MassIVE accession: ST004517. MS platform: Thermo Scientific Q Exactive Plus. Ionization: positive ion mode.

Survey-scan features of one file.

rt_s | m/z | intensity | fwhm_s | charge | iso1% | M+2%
674 | 655.6121 | 6.4e5 | 3 | - | - | -
674 | 638.3382 | 5.6e5 | 3 | - | - | -
674 | 546.6788 | 5.5e5 | 3 | - | - | -
674 | 652.4082 | 5.4e5 | 3 | - | - | -
674 | 642.1919 | 5.2e5 | 3 | - | - | -
674 | 541.0034 | 5.0e5 | 4 | - | - | -
674 | 535.3269 | 4.8e5 | 3 | - | - | -
674 | 442.3373 | 2.5e6 | 10 | 1 | 25 | -
674 | 469.3522 | 1.6e6 | 3 | - | - | -
674 | 556.8549 | 1.4e6 | 3 | - | - | -
674 | 556.6875 | 9.9e5 | 3 | 3 | 125 | -
674 | 664.6191 | 8.8e5 | 3 | - | - | -
674 | 664.8195 | 6.7e5 | 3 | - | - | -
674 | 554.0174 | 6.2e5 | 5 | - | - | -
674 | 539.9950 | 6.0e5 | 3 | - | - | -
674 | 554.1847 | 5.8e5 | 3 | - | - | -
674 | 539.8276 | 5.7e5 | 3 | - | - | -
674 | 542.8328 | 5.0e5 | 3 | - | - | -
674 | 420.2128 | 4.8e5 | 6 | - | - | -
675 | 587.0147 | 2.9e6 | 4 | 3 | 89 | -
675 | 528.3129 | 2.0e6 | 4 | 3 | 85 | -
675 | 564.1925 | 1.7e6 | 3 | - | - | -
675 | 571.5302 | 1.6e6 | 3 | - | - | -
675 | 564.0251 | 1.0e6 | 3 | 3 | 151 | -
675 | 571.3629 | 9.8e5 | 3 | 3 | 148 | -
675 | 575.6639 | 9.2e5 | 4 | 3 | 98 | -
675 | 581.3393 | 8.7e5 | 5 | 3 | 101 | -
675 | 569.9884 | 8.3e5 | 4 | 3 | 86 | -
675 | 522.6379 | 7.5e5 | 4 | 3 | 86 | -
675 | 516.9622 | 7.3e5 | 5 | 3 | 82 | -
675 | 401.2310 | 6.9e5 | 6 | 2 | 36 | -
675 | 503.6223 | 6.1e5 | 6 | 3 | 89 | -
675 | 511.2856 | 5.8e5 | 5 | 3 | 86 | -
675 | 658.6093 | 5.6e5 | 3 | - | - | -
675 | 568.8592 | 5.6e5 | 3 | - | - | -
675 | 673.6247 | 5.6e5 | 3 | - | - | -
675 | 547.3327 | 4.8e5 | 4 | - | - | -
676 | 578.8678 | 1.6e6 | 2 | - | - | -
676 | 579.0351 | 1.3e6 | 3 | - | - | -
676 | 557.5078 | 5.9e5 | 3 | - | - | -
